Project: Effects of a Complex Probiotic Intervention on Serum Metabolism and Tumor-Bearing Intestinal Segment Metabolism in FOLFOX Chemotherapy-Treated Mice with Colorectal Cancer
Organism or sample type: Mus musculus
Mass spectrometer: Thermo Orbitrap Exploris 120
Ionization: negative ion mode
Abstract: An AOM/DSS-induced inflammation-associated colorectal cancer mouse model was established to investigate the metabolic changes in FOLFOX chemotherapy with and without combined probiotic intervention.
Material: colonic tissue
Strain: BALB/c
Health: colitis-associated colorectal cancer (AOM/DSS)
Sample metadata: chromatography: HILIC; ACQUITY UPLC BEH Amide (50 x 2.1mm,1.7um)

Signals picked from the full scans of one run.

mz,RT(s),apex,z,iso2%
834.675,71,1.9e5,3,-
127.943,71,9.4e4,-,-
731.331,72,1.2e5,-,-
367.078,73,1.3e5,-,-
917.508,73,1.4e5,-,-
946.257,73,1.3e5,2,-
943.757,73,1.2e5,2,-
904.257,73,8.1e4,-,-
283.050,74,4.5e5,-,-
944.509,74,4.3e5,1,44
1052.678,74,3.3e5,-,-
1016.011,74,2.7e5,1,66
982.007,74,2.5e5,-,-
942.512,74,2.2e5,-,-
836.505,74,2.2e5,-,-
1014.681,74,2.1e5,-,-
229.047,74,1.9e5,-,-
782.337,74,1.9e5,-,-
1105.514,74,1.8e5,-,-
1079.511,74,1.7e5,-,-
1052.513,74,1.6e5,-,-
948.003,74,1.5e5,-,-
1051.678,74,1.2e5,-,-
1104.514,74,1.2e5,-,-
164.035,74,8.2e4,-,-
229.011,75,5.8e5,-,-
103.003,75,4.6e5,-,-
241.011,75,4.2e5,-,-
199.001,75,4.2e5,-,-
159.040,75,3.3e5,-,-
835.340,75,3.2e5,-,-
982.672,75,2.5e5,-,-
227.031,75,2.4e5,-,-
329.151,75,2.2e5,-,-
839.500,75,2.1e5,1,-
1018.674,75,2.0e5,-,-
259.021,75,2.0e5,-,-
1033.679,75,1.8e5,-,-
983.338,75,1.7e5,-,-
333.206,75,1.6e5,-,-
315.208,75,1.5e5,-,-
1036.343,75,1.5e5,-,-
945.341,75,1.5e5,-,-
328.167,75,1.4e5,-,-
1103.020,75,1.1e5,-,-
930.259,75,1.1e5,-,-
100.012,75,1.1e5,-,-
200.998,75,1.1e5,-,-
1035.675,75,9.7e4,-,-
804.665,75,9.5e4,-,-
92.025,75,7.7e5,-,-
130.889,75,4.6e5,-,-
128.892,75,4.6e5,-,-
198.017,75,3.2e5,-,-
206.042,75,2.9e5,-,-
208.001,75,2.1e5,-,-
410.085,75,1.9e5,-,-
198.953,75,1.8e5,-,-
317.224,75,1.7e5,-,-
231.027,75,1.7e5,-,-
215.032,75,1.7e5,-,-
363.208,75,1.4e5,-,-
243.027,75,1.4e5,-,-
243.008,75,1.1e5,-,-
200.014,75,1.0e5,-,-
1093.266,75,9.3e4,-,-
129.996,76,7.5e5,-,-
172.004,76,6.5e5,-,-
375.183,76,4.8e5,-,-
277.013,76,4.3e5,-,-
339.209,76,2.9e5,-,-
132.886,76,2.1e5,-,-
231.008,76,1.6e5,-,-
198.062,76,1.3e5,-,-
193.024,76,1.0e5,-,-
295.049,77,1.0e6,1,-
96.922,77,9.3e5,-,-
191.019,77,8.6e5,-,-
277.155,77,8.1e5,1,-
140.986,77,7.2e5,-,-
154.036,77,7.2e5,-,-
236.092,77,7.0e5,-,-
311.023,77,6.7e5,-,-
221.029,77,6.4e5,-,-
112.895,77,6.3e5,-,-
340.079,77,4.6e5,-,-
282.085,77,4.1e5,-,-
163.840,77,3.8e5,-,-
479.276,77,3.8e5,-,-
146.866,77,3.7e5,-,-
816.529,77,3.2e5,-,-
144.869,77,3.1e5,-,-
131.071,77,3.0e5,-,-
373.053,77,2.7e5,-,-
321.093,77,2.6e5,-,-
211.000,77,2.6e5,-,-
205.035,77,2.5e5,-,-
261.054,77,2.3e5,-,-
266.043,77,1.9e5,-,-
303.012,77,1.8e5,-,-
272.034,77,1.6e5,-,-
818.531,77,1.4e5,-,-
243.001,77,1.3e5,-,-
116.003,77,1.3e5,-,-
148.863,77,1.3e5,-,-
229.029,77,1.1e5,-,-
211.108,77,1.1e5,-,-
121.971,77,9.9e4,-,-
214.144,77,9.3e4,-,-
300.073,77,1.2e6,-,-
182.929,77,1.1e6,1,41
189.003,77,1.0e6,-,-
71.014,77,1.0e6,-,-
266.921,77,9.6e5,-,-
255.047,77,9.6e5,-,-
320.869,77,8.0e5,-,-
329.084,77,6.8e5,-,-
224.067,77,6.7e5,-,-
318.872,77,6.6e5,-,-
268.918,77,6.4e5,-,-
183.015,77,6.3e5,-,-
306.892,77,5.8e5,-,-
257.067,77,5.6e5,-,-
250.947,77,5.1e5,-,-
282.895,77,5.0e5,-,-
432.222,77,5.0e5,-,-
284.892,77,4.7e5,-,-
476.276,77,4.7e5,1,-
208.963,77,4.5e5,-,-
276.028,77,4.3e5,-,-
597.302,77,4.1e5,-,-
290.918,77,4.1e5,-,-
208.028,77,4.0e5,-,-
161.009,77,3.9e5,-,-
267.072,77,3.8e5,-,-
115.003,77,3.8e5,-,-
147.029,77,3.7e5,-,-
166.860,77,3.6e5,-,-
322.068,77,3.6e5,-,-
844.559,77,3.4e5,1,-
150.886,77,3.2e5,-,-
168.857,77,3.2e5,-,-
165.837,77,3.1e5,-,-
205.028,77,3.0e5,-,-
85.029,77,3.0e5,-,-
722.511,77,2.9e5,1,-
794.542,77,2.8e5,1,-
338.042,77,2.7e5,-,-
746.510,77,2.5e5,-,-
617.198,77,2.5e5,-,-
258.054,77,2.4e5,-,-
620.953,77,2.2e5,-,-
496.894,77,1.8e5,-,-
636.927,77,1.8e5,-,-
792.528,77,1.7e5,-,-
130.957,77,1.5e5,-,-
569.270,77,1.5e5,-,-
768.529,77,1.5e5,-,-
820.560,77,1.5e5,-,-
180.077,77,1.4e5,-,-
230.023,77,1.3e5,-,-
652.901,77,1.2e5,-,-
167.834,77,1.2e5,-,-
98.966,77,1.2e5,-,-
498.289,77,1.0e5,-,-
135.894,78,5.6e5,-,-
618.955,78,4.0e5,-,-
634.929,78,3.5e5,-,-
220.008,78,3.5e5,-,-
228.953,78,1.7e5,-,-
244.931,78,1.7e5,-,-
480.920,78,1.6e5,-,-
195.944,78,1.5e5,-,-
209.853,78,1.3e5,-,-
379.099,78,1.2e5,-,-
774.541,78,1.1e5,-,-
251.015,79,3.9e5,-,-
171.888,79,3.6e5,-,-
193.879,79,3.3e5,-,-
313.943,79,3.3e5,-,-
132.900,79,3.0e5,-,-
331.914,79,2.8e5,-,-
616.958,79,2.8e5,-,-
234.955,79,2.7e5,-,-
152.883,79,2.7e5,-,-
632.932,79,2.6e5,-,-
163.040,79,2.4e5,-,-
345.891,79,1.6e5,-,-
347.889,79,1.5e5,-,-
230.950,79,1.3e5,-,-
309.914,79,1.3e5,-,-
500.888,79,1.3e5,-,-
401.024,79,1.1e5,-,-
236.979,79,1.0e5,-,-
180.934,79,1.0e5,-,-
357.996,79,1.0e5,-,-
871.580,79,9.5e4,-,-
90.027,79,9.2e4,-,-
556.300,79,8.9e4,-,-
329.917,79,3.6e5,-,-
581.307,79,3.3e5,1,-
248.034,79,2.9e5,-,-
482.917,79,2.4e5,-,-
210.960,79,1.8e5,-,-
821.564,79,1.4e5,-,-
218.081,79,1.3e5,-,-
385.050,79,1.3e5,-,-
242.789,79,1.1e5,-,-
222.895,79,8.8e4,-,-
115.998,79,8.6e4,-,-
137.917,80,4.9e5,-,-
325.183,80,4.1e5,-,-
179.902,80,2.9e5,-,-
311.167,80,2.6e5,-,-
173.885,80,2.5e5,-,-
195.876,80,2.3e5,-,-
315.940,80,2.2e5,-,-
180.016,80,2.1e5,-,-
293.940,80,2.0e5,-,-
326.109,80,2.0e5,-,-
137.891,80,2.0e5,-,-
223.926,80,1.7e5,-,-
222.963,80,1.6e5,-,-
277.966,80,1.5e5,-,-
156.066,80,1.4e5,-,-
489.270,80,1.2e5,-,-
211.850,80,1.1e5,-,-
224.818,80,1.1e5,-,-
295.938,80,9.8e4,-,-
269.808,80,9.6e4,-,-
117.055,81,1.2e6,-,-
129.019,81,1.1e6,-,-
416.227,81,9.4e5,1,-
135.970,81,7.0e5,-,-
311.221,81,5.9e5,1,-
156.004,81,4.1e5,-,-
177.905,81,4.0e5,-,-
411.190,81,2.8e5,-,-
118.969,81,2.2e5,-,-
552.271,81,2.1e5,-,-
228.027,81,2.1e5,-,-
427.164,81,1.8e5,-,-
301.077,81,1.7e5,-,-
588.215,81,1.4e5,-,-
427.185,81,1.3e5,-,-
443.159,81,1.1e5,-,-
226.815,81,1.1e5,-,-
843.548,81,1.1e5,-,-
174.977,81,8.4e4,-,-
137.035,81,1.2e6,-,-
192.989,81,8.1e5,-,-
207.952,81,3.5e5,-,-
377.256,81,2.9e5,-,-
117.928,81,2.3e5,-,-
572.241,81,1.6e5,-,-
206.921,81,1.0e5,-,-
350.063,81,9.3e4,-,-
112.985,82,8.7e5,-,-
116.972,82,6.2e5,-,-
293.051,82,5.4e5,-,-
155.020,82,4.6e5,-,-
204.924,82,3.3e5,-,-
528.271,82,3.0e5,1,-
309.024,82,2.7e5,-,-
220.898,82,2.3e5,-,-
404.275,82,2.1e5,-,-
363.084,82,1.8e5,-,-
206.081,82,1.5e5,-,-
339.227,82,1.1e5,-,-
379.252,82,1.0e5,-,-
168.913,82,8.8e4,-,-
253.092,83,8.8e5,1,-
229.047,83,7.4e5,-,-
194.986,83,2.9e5,-,-
231.044,83,2.7e5,-,-
327.107,83,2.2e5,-,-
555.292,83,2.1e5,-,-
390.103,83,2.0e5,-,-
82.954,83,1.8e5,-,-
377.082,83,1.4e5,-,-
193.071,83,1.2e5,-,-
401.300,83,1.2e5,-,-
164.937,83,1.2e5,-,-
762.505,83,1.1e5,-,-
278.856,83,8.4e4,-,-
198.907,83,3.0e5,-,-
339.057,83,2.6e5,-,-
328.096,83,2.5e5,-,-
166.013,83,2.4e5,-,-
132.946,83,2.0e5,-,-
512.267,83,1.8e5,-,-
217.021,83,1.4e5,-,-
293.019,83,1.3e5,-,-
199.037,83,1.3e5,-,-
233.007,83,1.3e5,-,-
327.766,83,1.2e5,-,-
325.769,83,9.1e4,-,-
370.759,83,8.9e4,-,-
313.078,83,8.6e4,-,-
190.035,84,7.0e5,-,-
217.033,84,4.9e5,-,-
137.024,84,4.5e5,-,-
189.112,84,1.9e5,-,-
235.982,84,1.6e5,-,-
137.010,84,1.3e5,-,-
336.814,84,1.2e5,-,-
236.871,84,1.1e5,-,-
200.904,84,1.1e5,-,-
329.764,84,9.1e4,-,-
343.740,84,8.6e4,-,-
157.013,85,2.3e5,-,-
98.019,85,1.3e5,-,-
88.012,85,9.4e4,-,-
158.938,85,8.3e4,-,-
172.986,85,8.1e4,-,-
338.811,85,1.1e5,-,-
326.186,85,9.6e4,-,-
147.011,85,8.4e4,-,-
294.008,86,5.6e5,-,-
266.989,86,2.2e5,-,-
309.982,86,1.8e5,-,-
354.785,86,1.4e5,-,-
110.035,86,1.2e5,-,-
139.026,86,1.0e5,-,-
168.017,86,1.0e5,-,-
368.762,86,9.1e4,-,-
103.039,87,1.1e6,-,-
94.980,87,7.2e5,-,-
251.078,87,6.1e5,-,-
263.139,87,1.2e5,-,-
305.048,87,1.1e5,-,-
247.917,87,9.6e4,-,-
308.956,87,9.1e4,-,-
397.778,87,8.2e4,-,-
220.064,87,8.6e5,-,-
231.943,87,1.9e5,-,-
352.788,87,1.2e5,-,-
118.014,87,1.1e5,-,-
234.062,87,1.0e5,-,-
283.059,87,8.8e4,-,-
102.019,88,3.7e5,-,-
127.998,88,1.3e5,-,-
506.347,88,1.1e5,-,-
114.934,88,1.1e5,-,-
305.875,88,9.6e4,-,-
261.133,88,8.9e4,-,-
243.170,89,9.4e5,1,-
160.935,89,1.4e5,-,-
357.997,89,1.2e5,-,-
572.316,89,1.1e5,-,-
492.344,89,1.1e5,-,-
201.905,89,1.1e5,-,-
201.996,89,9.1e4,-,-
311.793,89,8.9e4,-,-
164.021,89,1.1e6,-,-
245.012,89,1.1e6,1,-
259.042,89,9.0e5,-,-
237.054,89,6.2e5,-,-
193.013,89,5.2e5,-,-
220.031,89,4.7e5,-,-
114.030,89,3.7e5,-,-
97.004,89,3.6e5,-,-
214.995,89,3.2e5,-,-
239.039,89,2.6e5,-,-
242.013,89,2.3e5,-,-
165.019,89,2.0e5,-,-
315.056,89,2.0e5,-,-
278.050,89,1.8e5,-,-
195.010,89,1.8e5,-,-
281.024,89,1.6e5,-,-
158.033,89,1.6e5,-,-
230.968,89,1.5e5,-,-
257.987,89,1.5e5,-,-
331.029,89,1.4e5,-,-
486.378,89,1.3e5,-,-
140.010,89,1.3e5,-,-
216.992,89,1.1e5,-,-
296.998,89,1.1e5,-,-
552.349,89,1.1e5,-,-
385.015,89,9.8e4,-,-
365.830,89,9.6e4,-,-
129.055,90,6.1e5,-,-
174.022,90,1.8e5,-,-
192.066,90,1.6e5,-,-
302.034,90,8.8e4,-,-
272.018,90,8.4e4,-,-
98.020,91,2.8e5,-,-
256.044,91,2.1e5,-,-
112.015,91,2.0e5,-,-
181.050,91,9.3e4,-,-
498.290,91,8.6e4,-,-
371.242,91,3.7e5,-,-
272.041,91,1.4e5,-,-
171.957,91,1.4e5,-,-
434.238,91,1.2e5,-,-
363.833,91,1.2e5,-,-
449.819,91,1.1e5,-,-
395.781,91,1.0e5,-,-
550.333,91,9.6e4,-,-
290.944,91,9.1e4,-,-
